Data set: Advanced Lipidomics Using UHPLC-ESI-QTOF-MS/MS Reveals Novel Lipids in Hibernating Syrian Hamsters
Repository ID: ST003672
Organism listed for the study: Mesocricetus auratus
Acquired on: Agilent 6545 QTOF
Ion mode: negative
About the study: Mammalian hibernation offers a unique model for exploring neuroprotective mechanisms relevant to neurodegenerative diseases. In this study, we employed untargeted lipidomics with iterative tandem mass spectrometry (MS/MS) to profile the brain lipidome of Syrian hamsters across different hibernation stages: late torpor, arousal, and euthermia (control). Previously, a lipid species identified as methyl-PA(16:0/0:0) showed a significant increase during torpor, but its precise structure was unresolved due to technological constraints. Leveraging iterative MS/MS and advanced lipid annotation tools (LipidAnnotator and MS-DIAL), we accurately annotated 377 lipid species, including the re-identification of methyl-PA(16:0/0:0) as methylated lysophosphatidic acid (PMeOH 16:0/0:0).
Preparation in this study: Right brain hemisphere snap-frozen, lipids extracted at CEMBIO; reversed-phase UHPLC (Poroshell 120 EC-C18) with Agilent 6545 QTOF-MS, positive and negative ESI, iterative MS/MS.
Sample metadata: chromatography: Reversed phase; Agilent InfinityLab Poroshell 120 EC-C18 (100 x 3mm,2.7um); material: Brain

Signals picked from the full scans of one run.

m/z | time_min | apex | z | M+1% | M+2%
253.082 | 7.05 | 6.0e2 | - | - | -
890.563 | 7.05 | 7.3e2 | - | - | -
810.513 | 7.05 | 8.6e2 | - | - | -
180.974 | 7.05 | 8.4e2 | - | - | -
809.509 | 7.07 | 2.0e3 | - | - | -
721.501 | 7.07 | 1.7e3 | 1 | 52 | -
508.473 | 7.07 | 7.6e2 | - | - | -
172.830 | 7.07 | 5.8e2 | - | - | -
711.496 | 7.08 | 7.5e2 | - | - | -
570.501 | 7.09 | 6.2e2 | - | - | -
622.465 | 7.10 | 1.0e3 | - | - | -
544.450 | 7.10 | 8.7e2 | - | - | -
89.024 | 7.10 | 6.0e2 | - | - | -
571.468 | 7.11 | 2.2e3 | 1 | 35 | -
862.553 | 7.11 | 1.3e3 | - | - | -
569.497 | 7.11 | 2.6e3 | - | - | -
271.227 | 7.11 | 5.8e2 | - | - | -
142.019 | 7.12 | 6.9e2 | - | - | -
110.007 | 7.13 | 5.8e2 | - | - | -
861.549 | 7.13 | 2.7e3 | - | - | -
325.311 | 7.16 | 5.6e2 | - | - | -
699.495 | 7.17 | 1.8e3 | 1 | 45 | -
843.584 | 7.18 | 3.6e3 | 1 | 47 | -
925.586 | 7.18 | 2.1e3 | 1 | 68 | -
410.279 | 7.18 | 1.1e3 | - | - | -
459.326 | 7.18 | 2.5e3 | - | - | -
403.263 | 7.18 | 6.2e2 | - | - | -
239.067 | 7.19 | 8.3e2 | - | - | -
497.359 | 7.19 | 1.5e3 | 1 | 53 | -
787.574 | 7.19 | 7.7e2 | 1 | 57 | -
1007.588 | 7.20 | 1.2e3 | 1 | 47 | -
693.529 | 7.20 | 7.6e2 | - | - | -
1049.554 | 7.21 | 1.6e3 | 1 | 62 | 27
1131.560 | 7.21 | 7.8e2 | 1 | 79 | -
1089.592 | 7.21 | 6.0e2 | - | - | -
496.363 | 7.21 | 8.4e2 | - | - | -
738.623 | 7.21 | 6.7e2 | 1 | 46 | -
835.579 | 7.21 | 5.9e2 | - | - | -
467.410 | 7.21 | 1.2e3 | - | - | -
711.540 | 7.21 | 6.3e2 | 1 | 68 | -
967.552 | 7.22 | 3.3e3 | 1 | 53 | -
829.520 | 7.22 | 1.7e3 | 1 | 46 | -
466.309 | 7.23 | 2.3e3 | - | - | -
911.523 | 7.23 | 9.0e2 | - | - | -
673.480 | 7.23 | 1.9e3 | 1 | 50 | -
763.587 | 7.23 | 1.6e3 | - | - | -
737.537 | 7.23 | 9.1e2 | 1 | 46 | -
993.528 | 7.23 | 7.2e2 | - | - | -
521.368 | 7.24 | 7.5e2 | 1 | 47 | -
969.557 | 7.24 | 6.7e2 | - | - | -
481.323 | 7.24 | 2.2e3 | - | - | -
593.019 | 7.24 | 1.6e3 | - | - | -
859.513 | 7.24 | 1.2e3 | - | - | -
393.373 | 7.24 | 1.2e3 | - | - | -
489.376 | 7.24 | 8.5e2 | - | - | -
471.002 | 7.24 | 7.8e2 | - | - | -
387.026 | 7.25 | 2.5e3 | 1 | 12 | -
119.924 | 7.25 | 1.8e3 | - | - | -
172.998 | 7.25 | 1.7e3 | - | - | -
846.547 | 7.25 | 9.3e2 | 1 | 49 | 27
785.498 | 7.25 | 8.0e2 | - | - | -
306.996 | 7.25 | 6.1e2 | - | - | -
148.982 | 7.25 | 5.7e2 | - | - | -
123.968 | 7.26 | 1.6e3 | - | - | -
469.027 | 7.26 | 1.6e3 | - | - | -
822.541 | 7.26 | 1.3e3 | - | - | -
675.021 | 7.26 | 1.1e3 | - | - | -
99.023 | 7.26 | 1.1e3 | - | - | -
533.359 | 7.26 | 1.0e3 | - | - | -
429.013 | 7.26 | 9.9e2 | - | - | -
182.970 | 7.26 | 8.6e2 | - | - | -
183.004 | 7.26 | 6.8e2 | - | - | -
799.011 | 7.26 | 5.9e2 | - | - | -
698.964 | 7.26 | 5.9e2 | - | - | -
659.466 | 7.26 | 1.8e3 | 1 | 47 | 17
265.147 | 7.26 | 1.6e3 | - | - | -
65.002 | 7.26 | 1.4e3 | - | - | -
598.476 | 7.26 | 1.0e3 | - | - | -
309.173 | 7.26 | 9.8e2 | - | - | -
337.235 | 7.26 | 8.7e2 | - | - | -
928.550 | 7.26 | 8.6e2 | 1 | 51 | -
492.969 | 7.26 | 8.2e2 | - | - | -
863.568 | 7.26 | 8.1e2 | - | - | -
574.972 | 7.26 | 7.6e2 | - | - | -
485.272 | 7.26 | 7.4e2 | - | - | -
560.354 | 7.26 | 6.5e2 | - | - | -
741.506 | 7.26 | 5.9e2 | - | - | -
297.152 | 7.27 | 2.3e3 | - | - | -
511.017 | 7.27 | 2.2e3 | 1 | 14 | -
347.011 | 7.27 | 1.7e3 | - | - | -
305.022 | 7.27 | 1.5e3 | - | - | -
452.356 | 7.27 | 1.3e3 | - | - | -
124.966 | 7.27 | 1.2e3 | - | - | -
561.349 | 7.27 | 8.7e2 | - | - | -
410.968 | 7.27 | 6.9e2 | - | - | -
172.002 | 7.27 | 6.9e2 | - | - | -
537.343 | 7.27 | 6.7e2 | - | - | -
294.179 | 7.27 | 6.2e2 | - | - | -
656.976 | 7.27 | 6.2e2 | - | - | -
850.571 | 7.27 | 5.8e2 | - | - | -
818.533 | 7.28 | 2.9e3 | 1 | 58 | -
803.563 | 7.28 | 2.8e3 | 1 | 49 | 22
776.544 | 7.28 | 2.5e3 | 1 | 41 | 35
319.231 | 7.28 | 2.1e3 | 1 | 21 | -
149.979 | 7.28 | 1.7e3 | - | - | -
84.011 | 7.28 | 1.4e3 | - | - | -
735.496 | 7.28 | 1.2e3 | 1 | 49 | -
775.511 | 7.28 | 1.1e3 | - | - | -
742.538 | 7.28 | 9.4e2 | - | - | -
150.999 | 7.28 | 8.4e2 | - | - | -
489.317 | 7.28 | 7.2e2 | 1 | 40 | -
96.960 | 7.28 | 7.0e2 | - | - | -
265.007 | 7.28 | 5.8e2 | - | - | -
826.583 | 7.29 | 2.1e3 | 1 | 46 | 19
744.518 | 7.29 | 1.8e3 | 1 | 52 | -
581.394 | 7.29 | 9.5e2 | 1 | 37 | -
499.356 | 7.29 | 9.4e2 | - | - | -
786.568 | 7.29 | 7.2e2 | - | - | -
1044.458 | 7.29 | 6.4e2 | 1 | 62 | -
800.588 | 7.29 | 6.0e2 | 1 | 52 | -
920.612 | 7.29 | 5.9e2 | - | - | -
1020.516 | 7.30 | 3.0e3 | - | - | -
507.354 | 7.30 | 2.1e3 | 1 | 44 | -
740.567 | 7.30 | 2.0e3 | 1 | 65 | -
1102.518 | 7.30 | 1.9e3 | 1 | 56 | 28
711.496 | 7.30 | 1.4e3 | 1 | 65 | -
1184.521 | 7.30 | 1.1e3 | 1 | 68 | -
523.330 | 7.30 | 9.7e2 | 1 | 42 | -
806.576 | 7.30 | 9.5e2 | 1 | 40 | -
419.301 | 7.30 | 7.2e2 | - | - | -
482.324 | 7.33 | 6.4e2 | - | - | -
744.551 | 7.33 | 6.0e2 | - | - | -
1021.519 | 7.33 | 1.6e3 | 1 | 43 | -
947.503 | 7.33 | 6.5e2 | - | - | -
293.176 | 7.33 | 2.3e3 | - | - | -
580.395 | 7.33 | 1.7e3 | - | - | -
865.501 | 7.33 | 1.0e3 | 1 | 39 | -
878.492 | 7.33 | 6.5e2 | 1 | 49 | -
888.582 | 7.34 | 5.7e2 | - | - | -
946.500 | 7.34 | 1.1e3 | - | - | -
784.503 | 7.34 | 5.9e2 | - | - | -
864.497 | 7.35 | 2.1e3 | - | - | -
1028.503 | 7.35 | 7.1e2 | 1 | 46 | -
832.549 | 7.35 | 2.9e3 | 1 | 52 | -
134.894 | 7.35 | 6.8e2 | - | - | -
695.545 | 7.35 | 6.5e2 | - | - | -
735.540 | 7.36 | 3.6e3 | 1 | 49 | 19
397.331 | 7.36 | 6.6e2 | - | - | -
497.359 | 7.36 | 1.5e3 | - | - | -
784.571 | 7.36 | 8.2e2 | 1 | 61 | -
732.269 | 7.36 | 6.1e2 | - | - | -
782.495 | 7.37 | 3.8e3 | - | - | -
734.533 | 7.37 | 6.5e2 | - | - | -
496.362 | 7.38 | 7.3e2 | - | - | -
620.504 | 7.38 | 1.6e3 | 1 | 49 | -
698.557 | 7.38 | 6.3e2 | 1 | 56 | -
862.552 | 7.38 | 5.8e2 | - | - | -
783.498 | 7.39 | 1.7e3 | - | - | -
598.487 | 7.39 | 1.7e3 | 1 | 33 | -
619.506 | 7.39 | 5.8e2 | - | - | -
596.516 | 7.39 | 3.1e3 | - | - | -
964.507 | 7.39 | 6.6e2 | - | - | -
511.349 | 7.39 | 2.2e3 | - | - | -
383.316 | 7.39 | 6.1e2 | - | - | -
529.462 | 7.40 | 8.9e2 | - | - | -
759.536 | 7.40 | 8.0e2 | - | - | -
459.326 | 7.40 | 2.8e3 | 1 | 32 | -
758.577 | 7.40 | 1.8e3 | 1 | 49 | 17
946.577 | 7.40 | 1.1e3 | - | - | -
534.488 | 7.41 | 2.7e3 | 1 | 47 | -
469.300 | 7.41 | 1.2e3 | - | - | -
623.490 | 7.41 | 7.1e2 | - | - | -
648.481 | 7.41 | 1.9e3 | 1 | 51 | -
185.154 | 7.41 | 6.1e2 | - | - | -
864.575 | 7.42 | 3.4e3 | 1 | 54 | 19
570.465 | 7.42 | 1.6e3 | 1 | 39 | -
758.533 | 7.42 | 1.5e3 | - | - | -
622.487 | 7.42 | 1.5e3 | - | - | -
947.581 | 7.42 | 6.2e2 | - | - | -
411.347 | 7.43 | 6.4e2 | - | - | -
282.251 | 7.44 | 1.2e3 | - | - | -
421.297 | 7.44 | 6.9e2 | - | - | -
299.258 | 7.44 | 6.0e2 | - | - | -
811.514 | 7.44 | 5.9e2 | - | - | -
815.958 | 7.44 | 5.6e2 | - | - | -
773.533 | 7.46 | 2.7e3 | 1 | 50 | -
410.279 | 7.46 | 1.1e3 | - | - | -
439.378 | 7.46 | 6.3e2 | - | - | -
1573.900 | 7.46 | 6.3e2 | 1 | 65 | -
227.201 | 7.46 | 1.3e3 | - | - | -
1572.897 | 7.47 | 8.8e2 | - | - | -
789.602 | 7.48 | 6.9e2 | - | - | -
1175.774 | 7.48 | 6.9e2 | - | - | -
869.599 | 7.50 | 1.2e3 | - | - | -
770.533 | 7.51 | 2.4e3 | 1 | 61 | 21
954.565 | 7.51 | 2.1e3 | - | - | -
411.277 | 7.51 | 5.9e2 | - | - | -
951.602 | 7.51 | 6.0e2 | - | - | -
127.076 | 7.51 | 5.8e2 | - | - | -
797.533 | 7.52 | 2.1e3 | 1 | 51 | -
870.601 | 7.52 | 6.2e2 | - | - | -
1036.568 | 7.52 | 1.3e3 | - | - | -
816.554 | 7.52 | 7.2e2 | - | - | -
955.569 | 7.53 | 1.4e3 | - | - | -
719.545 | 7.53 | 1.0e3 | - | - | -
1118.570 | 7.53 | 6.4e2 | - | - | -
794.533 | 7.54 | 2.0e3 | 1 | 50 | -
395.313 | 7.54 | 1.4e3 | - | - | -
831.437 | 7.55 | 5.6e2 | - | - | -
727.452 | 7.55 | 5.9e2 | - | - | -
241.217 | 7.57 | 1.1e3 | - | - | -
983.019 | 7.57 | 1.1e3 | - | - | -
1037.571 | 7.58 | 5.8e2 | - | - | -
787.532 | 7.59 | 3.1e3 | - | - | -
468.281 | 7.59 | 1.5e3 | - | - | -
890.513 | 7.60 | 1.1e3 | 1 | 54 | -
785.552 | 7.60 | 2.4e3 | - | - | -
257.239 | 7.61 | 1.0e3 | - | - | -
157.123 | 7.61 | 5.8e2 | - | - | -
845.513 | 7.62 | 2.3e3 | 1 | 31 | -
501.415 | 7.62 | 1.7e3 | 1 | 40 | -
211.062 | 7.62 | 1.0e3 | - | - | -
927.516 | 7.62 | 8.8e2 | - | - | -
808.511 | 7.64 | 2.4e3 | - | - | -
1008.515 | 7.64 | 7.3e2 | - | - | -
808.548 | 7.64 | 3.2e3 | 1 | 46 | -
926.513 | 7.64 | 1.8e3 | - | - | -
809.514 | 7.65 | 1.2e3 | - | - | -
765.517 | 7.65 | 6.3e2 | - | - | -
101.060 | 7.65 | 6.0e2 | - | - | -
468.281 | 7.65 | 1.7e3 | - | - | -
369.301 | 7.65 | 8.2e2 | - | - | -
98.939 | 7.66 | 7.3e2 | - | - | -
393.317 | 7.67 | 6.0e2 | - | - | -
972.515 | 7.67 | 6.2e2 | - | - | -
788.534 | 7.67 | 1.2e3 | - | - | -
711.496 | 7.67 | 8.7e2 | 1 | 44 | -
110.007 | 7.68 | 8.8e2 | - | - | -
785.596 | 7.71 | 1.2e3 | 1 | 30 | -
810.586 | 7.71 | 9.7e2 | 1 | 44 | -
607.493 | 7.71 | 7.5e2 | - | - | -
841.578 | 7.72 | 2.5e3 | - | - | -
784.593 | 7.72 | 1.9e3 | - | - | -
724.572 | 7.72 | 6.3e2 | - | - | -
271.227 | 7.72 | 5.8e2 | - | - | -
620.525 | 7.72 | 1.2e3 | - | - | -
853.576 | 7.72 | 1.1e3 | - | - | -
65.002 | 7.72 | 6.3e2 | - | - | -
932.574 | 7.73 | 1.3e3 | 1 | 56 | -
923.581 | 7.73 | 7.3e2 | - | - | -
852.575 | 7.74 | 3.6e3 | - | - | -
812.539 | 7.74 | 5.8e2 | - | - | -
922.578 | 7.75 | 1.3e3 | - | - | -
842.581 | 7.75 | 9.3e2 | - | - | -
832.510 | 7.75 | 7.3e2 | 1 | 65 | -
1004.580 | 7.76 | 5.8e2 | 1 | 89 | -
811.531 | 7.77 | 1.2e3 | - | - | -
810.528 | 7.78 | 2.4e3 | - | - | -
737.512 | 7.78 | 1.4e3 | - | - | -
340.203 | 7.78 | 6.6e2 | - | - | -
958.589 | 7.80 | 8.9e2 | - | - | -
657.509 | 7.82 | 7.5e2 | - | - | -
614.536 | 7.82 | 7.2e2 | - | - | -
959.592 | 7.82 | 6.1e2 | - | - | -
519.283 | 7.83 | 7.2e2 | - | - | -
213.058 | 7.84 | 7.1e2 | - | - | -
171.102 | 7.86 | 7.7e2 | - | - | -
763.596 | 7.86 | 9.1e2 | 1 | 58 | -
521.274 | 7.87 | 8.4e2 | - | - | -
120.039 | 7.87 | 5.6e2 | - | - | -
421.297 | 7.87 | 7.2e2 | - | - | -
156.943 | 7.87 | 6.7e2 | - | - | -
798.564 | 7.88 | 6.3e2 | - | - | -
312.171 | 7.88 | 5.7e2 | - | - | -
763.518 | 7.89 | 2.2e3 | - | - | -
185.154 | 7.89 | 5.9e2 | - | - | -
183.004 | 7.89 | 5.7e2 | - | - | -
143.991 | 7.89 | 5.6e2 | - | - | -
187.097 | 7.90 | 8.2e2 | - | - | -
843.515 | 7.90 | 7.0e2 | - | - | -
582.509 | 7.91 | 1.2e3 | 1 | 49 | -
382.377 | 7.93 | 1.3e3 | - | - | -
817.578 | 7.94 | 3.0e3 | 1 | 30 | -
902.513 | 7.94 | 8.0e2 | - | - | -
981.583 | 7.94 | 6.1e2 | - | - | -
898.578 | 7.95 | 1.6e3 | - | - | -
802.493 | 7.95 | 7.7e2 | - | - | -
820.510 | 7.95 | 1.8e3 | - | - | -
468.282 | 7.96 | 1.4e3 | - | - | -
1016.511 | 7.96 | 6.1e2 | - | - | -
851.502 | 7.96 | 3.4e3 | - | - | -
821.513 | 7.97 | 1.2e3 | - | - | -
787.421 | 7.97 | 1.0e3 | 1 | 59 | -
933.505 | 7.97 | 1.7e3 | - | - | -
111.004 | 7.97 | 1.2e3 | - | - | -
772.478 | 7.97 | 7.5e2 | 1 | 50 | -
1375.997 | 7.97 | 6.3e2 | - | - | -
750.492 | 7.97 | 6.3e2 | - | - | -
740.513 | 7.98 | 1.3e3 | 1 | 28 | -
802.537 | 7.98 | 6.1e2 | - | - | -
801.489 | 7.99 | 1.6e3 | - | - | -
934.508 | 7.99 | 8.4e2 | - | - | -
903.515 | 7.99 | 5.6e2 | - | - | -
771.501 | 7.99 | 1.3e3 | - | - | -
852.505 | 8.00 | 1.7e3 | 1 | 31 | -
1015.507 | 8.00 | 8.5e2 | - | - | -
899.580 | 8.00 | 8.8e2 | 1 | 44 | -
443.259 | 8.00 | 6.4e2 | - | - | -
469.299 | 8.01 | 9.3e2 | - | - | -
154.947 | 8.02 | 6.3e2 | - | - | -
609.239 | 8.02 | 6.2e2 | - | - | -
877.499 | 8.02 | 5.7e2 | - | - | -
775.597 | 8.04 | 1.1e3 | 1 | 43 | -
760.594 | 8.04 | 6.3e2 | - | - | -
253.216 | 8.04 | 5.8e2 | - | - | -
468.282 | 8.06 | 1.7e3 | - | - | -
728.523 | 8.06 | 7.3e2 | 1 | 55 | -
96.960 | 8.07 | 5.9e2 | - | - | -
877.590 | 8.08 | 2.7e3 | 1 | 34 | 12
916.579 | 8.09 | 9.1e2 | - | - | -
675.496 | 8.09 | 2.1e3 | - | - | -
470.278 | 8.10 | 1.6e3 | - | - | -
676.500 | 8.11 | 9.6e2 | - | - | -
80.917 | 8.11 | 6.8e2 | - | - | -
667.514 | 8.11 | 8.6e2 | - | - | -
185.081 | 8.11 | 5.8e2 | - | - | -
778.559 | 8.13 | 2.4e3 | 1 | 44 | -
942.587 | 8.13 | 6.3e2 | - | - | -
167.975 | 8.14 | 6.3e2 | - | - | -
101.934 | 8.14 | 1.3e3 | - | - | -
877.518 | 8.18 | 6.5e2 | - | - | -
517.298 | 8.19 | 6.6e2 | 1 | 48 | -
742.538 | 8.19 | 1.0e3 | - | - | -
582.368 | 8.19 | 6.9e2 | - | - | -
764.520 | 8.20 | 9.0e2 | - | - | -
740.520 | 8.21 | 6.3e2 | - | - | -
147.004 | 8.21 | 1.1e3 | - | - | -
761.540 | 8.22 | 1.5e3 | - | - | -
775.527 | 8.22 | 1.4e3 | - | - | -
820.518 | 8.22 | 5.6e2 | - | - | -
353.342 | 8.23 | 6.0e2 | - | - | -
822.502 | 8.23 | 5.7e2 | - | - | -
715.973 | 8.23 | 9.2e2 | - | - | -
469.026 | 8.24 | 1.4e3 | - | - | -
819.515 | 8.24 | 1.1e3 | - | - | -
776.529 | 8.24 | 7.5e2 | - | - | -
983.018 | 8.24 | 9.0e2 | - | - | -
345.014 | 8.25 | 6.1e2 | - | - | -
469.297 | 8.26 | 8.1e2 | - | - | -
762.543 | 8.26 | 7.5e2 | - | - | -
754.538 | 8.29 | 1.8e3 | - | - | -
608.525 | 8.30 | 1.5e3 | 1 | 42 | -
755.541 | 8.30 | 8.7e2 | - | - | -
997.012 | 8.30 | 9.0e2 | - | - | -
611.499 | 8.31 | 5.7e2 | - | - | -
156.943 | 8.32 | 5.6e2 | - | - | -
481.426 | 8.32 | 1.5e3 | - | - | -
119.924 | 8.33 | 1.3e3 | - | - | -
784.519 | 8.33 | 1.0e3 | 1 | 36 | -
815.506 | 8.33 | 5.8e2 | - | - | -
887.568 | 8.33 | 1.1e3 | - | - | -
865.517 | 8.33 | 1.1e3 | 1 | 58 | -
704.521 | 8.33 | 7.9e2 | - | - | -
183.004 | 8.33 | 7.6e2 | - | - | -
947.520 | 8.33 | 6.4e2 | - | - | -
783.514 | 8.34 | 2.3e3 | - | - | -
471.280 | 8.34 | 6.6e2 | - | - | -
837.549 | 8.35 | 3.1e3 | 1 | 51 | -
839.554 | 8.36 | 6.0e2 | - | - | -
886.581 | 8.37 | 7.2e2 | - | - | -
511.017 | 8.37 | 1.3e3 | - | - | -
888.569 | 8.38 | 6.6e2 | - | - | -
770.560 | 8.38 | 6.3e2 | - | - | -
804.575 | 8.38 | 2.8e3 | 1 | 52 | 17
482.429 | 8.39 | 5.7e2 | - | - | -
469.299 | 8.40 | 9.1e2 | - | - | -
80.916 | 8.40 | 6.6e2 | - | - | -
768.554 | 8.41 | 3.3e3 | - | - | -
476.408 | 8.41 | 5.7e2 | - | - | -
878.602 | 8.42 | 3.7e3 | 1 | 52 | 22
319.230 | 8.42 | 5.8e2 | - | - | -
769.557 | 8.43 | 1.6e3 | - | - | -
146.967 | 8.43 | 9.0e2 | - | - | -
941.003 | 8.44 | 2.3e3 | - | - | -
228.938 | 8.44 | 6.3e2 | - | - | -
792.553 | 8.44 | 6.0e2 | - | - | -
860.592 | 8.44 | 1.7e3 | 1 | 57 | -
182.970 | 8.47 | 6.3e2 | - | - | -
143.991 | 8.48 | 9.6e2 | - | - | -
828.515 | 8.49 | 1.3e3 | - | - | -
96.976 | 8.50 | 1.5e3 | - | - | -
889.616 | 8.50 | 6.8e2 | - | - | -
843.593 | 8.50 | 6.5e2 | - | - | -
829.517 | 8.50 | 8.1e2 | - | - | -
747.515 | 8.51 | 3.1e3 | 1 | 28 | -
1006.008 | 8.51 | 7.1e2 | - | - | -
787.556 | 8.52 | 1.6e3 | 1 | 51 | -
790.532 | 8.52 | 6.8e2 | - | - | -
910.517 | 8.52 | 6.8e2 | - | - | -
842.590 | 8.52 | 6.2e2 | - | - | -
